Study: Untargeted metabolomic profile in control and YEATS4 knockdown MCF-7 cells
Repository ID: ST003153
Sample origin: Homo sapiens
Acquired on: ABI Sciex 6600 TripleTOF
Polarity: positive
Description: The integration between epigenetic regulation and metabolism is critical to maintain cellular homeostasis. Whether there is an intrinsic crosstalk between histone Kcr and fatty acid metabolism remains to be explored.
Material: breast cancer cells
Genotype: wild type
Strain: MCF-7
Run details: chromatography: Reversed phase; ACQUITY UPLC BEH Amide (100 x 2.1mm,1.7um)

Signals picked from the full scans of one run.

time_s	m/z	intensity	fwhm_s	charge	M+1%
382	302.146	1.9e4	4	1	13
382	384.132	1.9e4	3	-	-
384	361.198	3.3e5	3	1	14
384	242.088	3.5e4	3	1	9
386	401.231	5.8e4	4	1	20
391	377.229	2.0e4	4	1	17
391	429.173	4.5e4	4	1	18
392	245.124	5.4e5	3	1	9
392	389.193	1.8e4	4	-	-
393	391.210	2.7e4	4	1	16
395	306.088	2.3e4	15	1	17
395	351.111	2.2e4	4	-	-
395	331.124	2.1e4	4	-	-
395	347.098	1.8e4	4	-	-
395	246.165	1.5e4	4	-	-
396	447.238	3.4e4	3	1	20
396	458.254	1.8e4	4	1	20
398	231.107	1.0e5	3	1	9
398	227.122	4.9e4	4	1	11
398	333.190	2.5e4	4	1	18
398	960.457	1.8e4	3	1	40
398	213.131	2.0e4	6	1	11
402	229.127	3.5e5	4	1	10
402	1031.499	2.2e4	3	1	42
402	177.039	1.5e4	14	-	-
403	473.140	7.5e4	3	1	15
403	231.106	4.4e4	3	1	11
403	344.080	1.6e4	3	-	-
403	345.119	1.5e4	3	-	-
404	293.111	3.1e5	2	1	8
404	426.066	6.1e4	3	1	18
405	348.085	2.4e6	8	1	9
405	565.164	8.5e4	3	1	25
405	430.246	1.5e4	5	1	26
405	136.066	8.1e4	12	1	6
405	276.130	2.4e4	3	-	-
406	608.117	9.5e5	4	1	17
406	955.195	4.7e4	4	1	33
406	625.142	4.5e4	3	1	21
406	363.201	1.5e4	4	-	-
407	204.095	4.1e5	4	1	8
407	138.060	2.7e5	4	1	7
407	405.027	1.1e5	4	1	9
407	168.071	9.9e4	4	1	8
407	422.053	6.2e4	4	1	10
407	1012.135	5.9e4	4	1	33
407	809.049	3.3e4	3	1	25
407	96.047	2.0e4	4	-	-
408	186.083	2.4e5	4	1	9
408	407.182	7.7e4	4	1	20
408	630.098	4.3e4	6	-	-
408	144.070	1.1e5	4	1	7
408	126.059	3.7e4	4	-	-
410	98.987	2.5e4	8	-	-
411	664.146	3.1e6	3	1	18
411	332.576	3.7e5	5	2	23
411	123.059	2.2e5	5	1	6
411	542.092	1.3e5	5	1	16
411	524.079	8.0e4	5	1	19
411	1011.224	1.6e4	5	-	-
412	428.055	4.6e4	5	1	12
412	686.127	4.1e4	5	1	23
412	232.092	1.8e4	5	-	-
412	173.027	1.6e4	8	-	-
412	335.087	3.4e4	3	-	-
412	310.186	1.7e4	4	1	26
413	336.154	1.6e4	5	1	22
414	405.214	3.4e4	3	1	20
417	325.057	1.5e5	6	1	8
417	212.051	1.4e5	3	-	-
417	559.128	2.1e4	3	1	19
417	213.024	1.9e4	6	1	6
417	347.038	1.4e4	8	-	-
418	489.136	2.3e5	3	1	13
418	148.066	1.8e5	3	-	-
418	327.092	7.7e4	3	1	11
418	550.151	6.3e4	7	1	23
418	324.072	2.9e4	3	-	-
418	615.180	2.4e4	4	1	22
419	305.111	2.0e5	3	-	-
419	405.027	1.4e5	3	1	8
419	247.103	7.7e4	4	1	10
419	584.115	4.8e4	3	1	17
419	422.053	3.4e4	4	-	-
419	343.069	1.7e4	4	1	15
420	479.264	1.6e4	4	1	23
421	568.163	6.8e4	6	1	23
421	490.246	2.4e4	3	1	24
422	315.094	1.2e5	3	1	10
422	293.110	4.1e4	3	1	11
422	447.086	2.7e4	4	1	12
422	322.084	4.3e4	5	1	11
425	156.082	8.6e4	23	1	6
425	110.075	6.1e4	23	1	5
425	277.149	1.5e4	4	1	14
426	223.084	9.5e4	12	1	8
427	356.090	2.9e4	3	1	12
427	284.065	2.8e4	7	1	10
427	304.174	2.5e4	4	-	-
429	444.051	2.2e4	3	-	-
